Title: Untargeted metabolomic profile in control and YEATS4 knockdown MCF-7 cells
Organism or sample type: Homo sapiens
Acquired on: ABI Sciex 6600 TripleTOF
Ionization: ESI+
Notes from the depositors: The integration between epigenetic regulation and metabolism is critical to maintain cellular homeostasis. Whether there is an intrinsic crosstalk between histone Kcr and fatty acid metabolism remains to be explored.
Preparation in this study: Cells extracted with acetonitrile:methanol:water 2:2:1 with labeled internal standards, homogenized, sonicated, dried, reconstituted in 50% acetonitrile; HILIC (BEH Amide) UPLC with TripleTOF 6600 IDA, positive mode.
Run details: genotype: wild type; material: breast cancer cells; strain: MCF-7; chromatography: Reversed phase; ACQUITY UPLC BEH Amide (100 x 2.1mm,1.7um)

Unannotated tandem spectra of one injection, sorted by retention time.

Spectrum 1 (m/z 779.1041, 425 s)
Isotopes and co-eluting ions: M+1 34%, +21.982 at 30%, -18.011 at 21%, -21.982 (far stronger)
{76.0354, 16}
{77.0523, 16}
{213.2664, 16}
{250.1033, 47}
{410.0349, 31}
{453.5273, 31}
{530.0052, 47}
{604.0580, 47}
{622.0686, 31}
{626.0393, 31}
{644.0619, 31}
{757.1237, 78}
{757.4060, 31}
{779.0985, 100}

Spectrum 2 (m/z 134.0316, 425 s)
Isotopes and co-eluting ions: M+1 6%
{41.0632, 4}
{43.0195, 21}
{46.0312, 12}
{58.9553, 4}
{61.8849, 4}
{63.0802, 4}
{64.9308, 8}
{68.0511, 4}
{70.0327, 32}
{74.0256, 100}
{77.0424, 4}
{85.0318, 8}
{88.0464, 12}
{89.0343, 4}

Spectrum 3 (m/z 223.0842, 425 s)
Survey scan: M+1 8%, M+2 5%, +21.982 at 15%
{56.0504, 6}
{61.0124, 1}
{88.0240, 100}
{134.0308, 19}

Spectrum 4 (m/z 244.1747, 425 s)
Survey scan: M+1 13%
{44.0459, 4}
{46.0655, 4}
{60.0458, 7}
{70.0657, 45}
{84.0845, 39}
{86.0938, 7}
{88.0240, 100}
{95.0866, 4}
{98.9820, 4}
{101.0099, 7}
{116.0744, 7}
{117.0698, 7}
{134.0324, 23}
{143.0448, 11}

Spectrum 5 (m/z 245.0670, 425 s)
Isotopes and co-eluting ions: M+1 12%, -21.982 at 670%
{68.0534, 13}
{70.0668, 67}
{80.0515, 26}
{84.0819, 20}
{95.0263, 13}
{98.9862, 13}
{102.9713, 20}
{112.0521, 26}
{114.0439, 20}
{124.0125, 13}
{142.0364, 100}
{156.0131, 26}
{170.0312, 13}
{184.0741, 20}

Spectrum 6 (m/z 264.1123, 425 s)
{42.0352, 9}
{44.0515, 9}
{56.0504, 14}
{59.0622, 33}
{84.0484, 14}
{88.0227, 100}
{89.0051, 9}
{90.0396, 9}
{112.0431, 14}
{114.0409, 14}
{129.0712, 14}
{134.0324, 62}
{136.0412, 14}
{160.0464, 23}

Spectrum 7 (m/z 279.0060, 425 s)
{57.0714, 17}
{81.0403, 1}
{84.0845, 9}
{97.0301, 1}
{136.0789, 1}
{145.9640, 2}
{149.0277, 100}
{177.9537, 1}
{201.0562, 11}

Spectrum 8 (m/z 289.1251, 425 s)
{57.0459, 35}
{70.0645, 66}
{84.0871, 23}
{85.0447, 46}
{88.0794, 23}
{112.0893, 46}
{149.0294, 67}
{150.0726, 100}
{158.0295, 35}
{170.0972, 46}
{186.0260, 46}
{201.0562, 46}
{243.0505, 35}
{279.1026, 35}

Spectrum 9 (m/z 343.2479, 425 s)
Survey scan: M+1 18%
{44.0478, 1}
{70.0692, 4}
{72.0821, 100}
{97.0287, 5}
{98.0377, 3}
{116.0729, 1}
{140.0818, 1}
{141.1016, 1}
{158.0966, 2}
{175.1229, 9}
{240.2345, 1}
{245.0901, 1}
{255.1582, 3}
{326.1898, 1}

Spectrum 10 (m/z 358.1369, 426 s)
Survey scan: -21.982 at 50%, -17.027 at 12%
{70.0668, 27}
{72.0833, 94}
{76.0415, 27}
{84.0471, 27}
{97.0301, 18}
{123.0550, 100}
{129.1063, 18}
{130.0518, 18}
{143.0397, 35}
{147.1124, 18}
{243.0987, 48}
{244.1735, 35}
{341.1165, 27}
{358.1355, 65}

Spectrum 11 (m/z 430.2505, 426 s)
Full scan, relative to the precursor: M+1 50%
{46.0655, 25}
{70.0668, 75}
{84.0832, 25}
{86.0965, 25}
{110.0763, 25}
{112.0774, 25}
{123.0488, 25}
{129.1031, 75}
{213.0961, 50}
{218.1644, 50}
{244.1691, 100}
{316.2109, 50}
{395.2193, 50}
{412.2433, 50}

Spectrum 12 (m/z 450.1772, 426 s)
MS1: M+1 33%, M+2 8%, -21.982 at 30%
{98.9848, 19}
{110.0778, 19}
{129.1047, 19}
{136.0723, 19}
{138.8603, 10}
{142.0514, 19}
{145.1891, 10}
{147.1141, 10}
{148.0685, 10}
{162.0850, 10}
{177.0381, 19}
{331.1197, 100}
{345.2011, 19}
{432.1992, 19}
